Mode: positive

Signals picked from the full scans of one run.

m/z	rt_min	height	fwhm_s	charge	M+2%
733.132	4.23	3.9e4	2	2	-
620.379	4.23	3.9e4	2	-	-
614.086	4.23	3.8e4	2	-	-
620.659	4.23	3.8e4	2	-	-
623.660	4.23	3.7e4	1	-	-
616.520	4.23	3.4e4	2	-	-
628.663	4.23	3.2e4	2	-	-
626.510	4.23	3.2e4	2	-	-
628.817	4.23	2.9e4	1	-	-
622.115	4.23	2.9e4	2	-	-
628.509	4.23	2.7e4	2	-	-
621.656	4.23	2.6e4	2	-	-
635.537	4.23	2.6e4	2	-	-
615.651	4.23	2.4e4	2	-	-
636.367	4.23	2.3e4	2	-	-
868.333	4.23	2.2e4	1	-	-
631.824	4.23	6.7e4	2	-	-
625.248	4.23	6.6e4	2	-	-
630.829	4.23	6.0e4	2	-	-
626.100	4.23	5.7e4	2	-	-
726.448	4.23	5.6e4	2	3	-
630.973	4.23	5.3e4	2	-	-
638.541	4.23	5.0e4	2	-	-
625.814	4.23	4.7e4	2	-	-
624.683	4.23	4.7e4	2	-	-
631.967	4.23	4.4e4	2	-	-
631.119	4.23	4.4e4	2	-	-
741.123	4.23	4.0e4	2	1	-
638.111	4.23	4.0e4	2	-	-
733.787	4.23	3.9e4	2	3	-
733.951	4.23	3.9e4	3	-	-
637.123	4.23	3.8e4	2	-	-
637.682	4.23	3.6e4	2	-	-
632.106	4.23	3.6e4	2	-	-
741.294	4.23	3.5e4	2	-	-
725.627	4.23	3.5e4	2	3	-
634.824	4.23	3.5e4	2	-	-
629.970	4.23	3.3e4	2	-	-
734.779	4.23	3.2e4	2	-	-
631.270	4.23	3.2e4	1	-	-
740.465	4.23	3.0e4	2	2	-
632.954	4.23	2.9e4	2	-	-
632.668	4.23	2.9e4	2	-	-
733.298	4.23	2.9e4	2	3	-
628.966	4.23	2.8e4	1	-	-
637.403	4.23	2.7e4	2	-	-
635.671	4.23	2.6e4	2	-	-
634.972	4.23	2.6e4	2	-	-
639.389	4.23	2.6e4	3	-	-
641.668	4.23	2.5e4	2	-	-
741.952	4.23	2.2e4	2	-	-
637.548	4.23	2.2e4	2	-	-
734.288	4.23	2.1e4	1	-	-
877.134	4.23	2.1e4	2	-	-
556.090	4.23	2.0e4	1	-	-
555.471	4.23	2.0e4	2	-	-
876.144	4.23	1.7e4	1	-	-
631.538	4.24	6.4e4	2	-	-
637.826	4.24	5.6e4	2	-	-
637.976	4.24	5.6e4	2	-	-
632.385	4.24	5.1e4	2	-	-
638.672	4.24	5.0e4	2	-	-
638.822	4.24	4.0e4	2	-	-
644.401	4.24	4.0e4	2	-	-
631.395	4.24	3.7e4	2	-	-
643.977	4.24	3.6e4	2	-	-
632.817	4.24	3.5e4	2	-	-
748.630	4.24	3.3e4	2	-	-
645.111	4.24	2.9e4	2	-	-
740.297	4.24	2.8e4	2	3	-
641.825	4.24	2.7e4	2	-	-
643.551	4.24	2.6e4	2	-	-
560.481	4.24	2.6e4	2	-	-
565.978	4.24	2.5e4	2	2	-
640.977	4.24	2.4e4	1	-	-
747.645	4.24	2.3e4	2	-	-
639.243	4.24	2.3e4	3	-	-
644.544	4.24	2.3e4	2	-	-
643.835	4.24	2.3e4	2	-	-
747.802	4.24	2.2e4	2	-	-
560.606	4.24	2.0e4	2	-	-
885.941	4.24	2.0e4	2	-	-
574.235	4.24	1.7e4	2	-	-
571.355	4.24	1.6e4	2	-	-
644.259	4.24	4.2e4	2	1	-
644.828	4.24	4.1e4	2	-	-
644.124	4.24	4.0e4	2	-	-
650.403	4.24	3.6e4	2	-	-
650.547	4.24	3.6e4	2	-	-
644.975	4.24	3.6e4	2	-	-
649.839	4.24	3.3e4	2	-	-
649.985	4.24	3.0e4	2	-	-
644.685	4.24	2.9e4	2	-	-
572.234	4.24	2.8e4	2	-	-
651.398	4.24	2.7e4	1	-	-
650.836	4.24	2.7e4	2	-	-
755.965	4.24	2.6e4	2	-	-
645.671	4.24	2.6e4	2	-	-
657.398	4.24	2.5e4	2	-	-
572.097	4.24	2.5e4	2	-	-
